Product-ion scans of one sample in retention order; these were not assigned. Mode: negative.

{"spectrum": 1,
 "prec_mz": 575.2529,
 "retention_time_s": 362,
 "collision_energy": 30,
 "mass": [225.0080, 293.2094, 575.2540],
 "rel": [184, 137, 999]}

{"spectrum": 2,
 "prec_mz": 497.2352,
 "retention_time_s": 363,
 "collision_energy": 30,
 "mass": [152.9957, 175.0429, 245.0414, 429.2296, 461.2542],
 "rel": [275, 305, 217, 450, 999]}

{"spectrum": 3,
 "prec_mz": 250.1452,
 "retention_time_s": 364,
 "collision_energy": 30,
 "mass": [234.1136, 250.1456],
 "rel": [180, 999]}

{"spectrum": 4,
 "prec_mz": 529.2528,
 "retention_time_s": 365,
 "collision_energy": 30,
 "mass": [135.0447, 179.0353, 193.0500, 429.2290, 461.2551],
 "rel": [40, 74, 67, 122, 999]}

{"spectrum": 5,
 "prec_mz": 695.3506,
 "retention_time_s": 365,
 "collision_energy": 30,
 "mass": [251.2001, 397.1366, 415.1477, 575.2497],
 "rel": [571, 999, 508, 202]}

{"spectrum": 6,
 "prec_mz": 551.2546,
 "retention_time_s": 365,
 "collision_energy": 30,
 "mass": [225.0098, 551.2521],
 "rel": [224, 999]}

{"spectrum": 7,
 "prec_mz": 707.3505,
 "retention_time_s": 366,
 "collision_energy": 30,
 "mass": [119.0342, 263.2056, 397.1347, 415.1469],
 "rel": [203, 242, 999, 862]}

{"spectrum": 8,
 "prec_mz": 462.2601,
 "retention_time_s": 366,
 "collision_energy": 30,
 "mass": [133.0289, 134.0356, 135.0440, 150.0650, 161.0243, 179.0352, 430.2341, 462.2581],
 "rel": [232, 154, 337, 97, 270, 243, 519, 999]}

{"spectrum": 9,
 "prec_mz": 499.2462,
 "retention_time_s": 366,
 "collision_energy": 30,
 "mass": [135.0450, 161.0242, 175.0406, 179.0356, 431.2474, 463.2701],
 "rel": [123, 135, 108, 116, 107, 999]}

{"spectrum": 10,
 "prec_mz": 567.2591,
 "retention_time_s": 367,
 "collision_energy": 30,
 "mass": [129.2992, 152.9953],
 "rel": [450, 999]}

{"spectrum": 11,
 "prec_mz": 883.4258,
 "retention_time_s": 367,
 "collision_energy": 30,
 "mass": [559.1896, 577.1931, 837.4152],
 "rel": [999, 452, 507]}

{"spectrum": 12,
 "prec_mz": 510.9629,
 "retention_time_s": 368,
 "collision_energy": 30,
 "mass": [133.7012, 313.0352, 431.0088],
 "rel": [174, 417, 999]}

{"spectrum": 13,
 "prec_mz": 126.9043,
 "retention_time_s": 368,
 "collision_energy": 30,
 "mass": [126.9048],
 "rel": [999]}

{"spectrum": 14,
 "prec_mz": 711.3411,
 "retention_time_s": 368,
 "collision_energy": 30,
 "mass": [277.2182, 397.1344],
 "rel": [516, 999]}

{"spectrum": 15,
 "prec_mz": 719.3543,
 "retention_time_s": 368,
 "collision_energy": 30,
 "mass": [275.2023, 397.1337, 415.1467, 511.1645, 528.1689, 599.2208, 614.2035, 615.2097],
 "rel": [154, 253, 188, 159, 65, 99, 999, 174]}

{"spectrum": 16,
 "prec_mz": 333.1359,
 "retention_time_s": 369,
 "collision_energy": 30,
 "mass": [265.1476],
 "rel": [999]}

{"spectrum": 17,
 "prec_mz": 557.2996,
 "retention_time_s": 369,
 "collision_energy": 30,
 "mass": [275.2028],
 "rel": [999]}

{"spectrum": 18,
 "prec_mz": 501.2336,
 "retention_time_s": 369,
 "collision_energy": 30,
 "mass": [463.2720],
 "rel": [999]}

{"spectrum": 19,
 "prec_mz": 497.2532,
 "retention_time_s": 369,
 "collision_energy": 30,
 "mass": [225.2219, 269.2123],
 "rel": [516, 999]}

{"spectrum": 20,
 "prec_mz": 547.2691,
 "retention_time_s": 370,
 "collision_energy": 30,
 "mass": [204.2495],
 "rel": [999]}

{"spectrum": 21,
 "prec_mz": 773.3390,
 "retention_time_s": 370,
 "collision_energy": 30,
 "mass": [144.7036],
 "rel": [999]}

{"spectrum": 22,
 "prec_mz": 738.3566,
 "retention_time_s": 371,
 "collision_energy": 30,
 "mass": [616.3161],
 "rel": [999]}

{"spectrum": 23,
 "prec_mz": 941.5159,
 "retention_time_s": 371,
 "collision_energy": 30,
 "mass": [265.1481],
 "rel": [999]}

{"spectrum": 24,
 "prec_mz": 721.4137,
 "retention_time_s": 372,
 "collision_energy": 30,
 "mass": [101.0239, 113.0241, 119.0346, 125.0241, 161.0449, 179.0557, 235.0825, 277.2175, 397.1357, 415.1463],
 "rel": [43, 41, 52, 54, 46, 60, 128, 566, 999, 421]}

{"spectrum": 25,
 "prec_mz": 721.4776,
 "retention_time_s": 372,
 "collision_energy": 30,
 "mass": [101.0240, 119.0345, 125.0240, 143.0344, 161.0452, 179.0559, 235.0824, 277.2176, 397.1358, 415.1464],
 "rel": [46, 49, 51, 44, 46, 56, 130, 588, 999, 415]}

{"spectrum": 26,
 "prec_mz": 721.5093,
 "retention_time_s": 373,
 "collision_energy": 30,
 "mass": [101.0240, 119.0345, 125.0240, 161.0452, 179.0557, 235.0823, 277.2174, 305.0880, 397.1357, 415.1464],
 "rel": [48, 47, 47, 45, 57, 132, 591, 43, 999, 416]}

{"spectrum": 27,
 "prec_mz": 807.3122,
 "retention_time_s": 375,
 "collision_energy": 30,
 "mass": [100.9332, 130.9436],
 "rel": [438, 999]}

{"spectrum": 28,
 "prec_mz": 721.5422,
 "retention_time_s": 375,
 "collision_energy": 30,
 "mass": [101.0239, 113.0239, 119.0344, 125.0240, 161.0452, 179.0559, 235.0823, 277.2174, 397.1357, 415.1463],
 "rel": [49, 44, 45, 49, 47, 61, 128, 581, 999, 417]}

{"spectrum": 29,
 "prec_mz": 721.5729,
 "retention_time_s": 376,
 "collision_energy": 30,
 "mass": [101.0240, 113.0239, 119.0345, 125.0239, 161.0449, 179.0559, 235.0822, 277.2174, 305.0878, 397.1356, 415.1461],
 "rel": [47, 41, 48, 50, 57, 56, 123, 599, 41, 999, 407]}

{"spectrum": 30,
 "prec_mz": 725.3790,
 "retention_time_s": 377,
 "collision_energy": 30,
 "mass": [125.0243, 277.2148, 278.2224, 279.2247, 397.1327, 398.1404, 399.1398, 400.1449, 401.1484, 417.1520, 418.1545, 419.1586],
 "rel": [234, 420, 682, 432, 324, 255, 999, 866, 917, 920, 429, 337]}

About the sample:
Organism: Ipomoea batatas
Acquired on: Shimadzu LCMS-9030
Study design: Leaf metabolite profiles of four sweet potato cultivars grown in a randomized block trial in South Africa were compared by untargeted LC-MS. The aim was to find biochemical differences between cultivars.
Sample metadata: method: reversed-phase C18, negative mode, Shimadzu LCMS-9030 qTOF; strain: Atacama; extract: 80% methanol; material: leaves
Title: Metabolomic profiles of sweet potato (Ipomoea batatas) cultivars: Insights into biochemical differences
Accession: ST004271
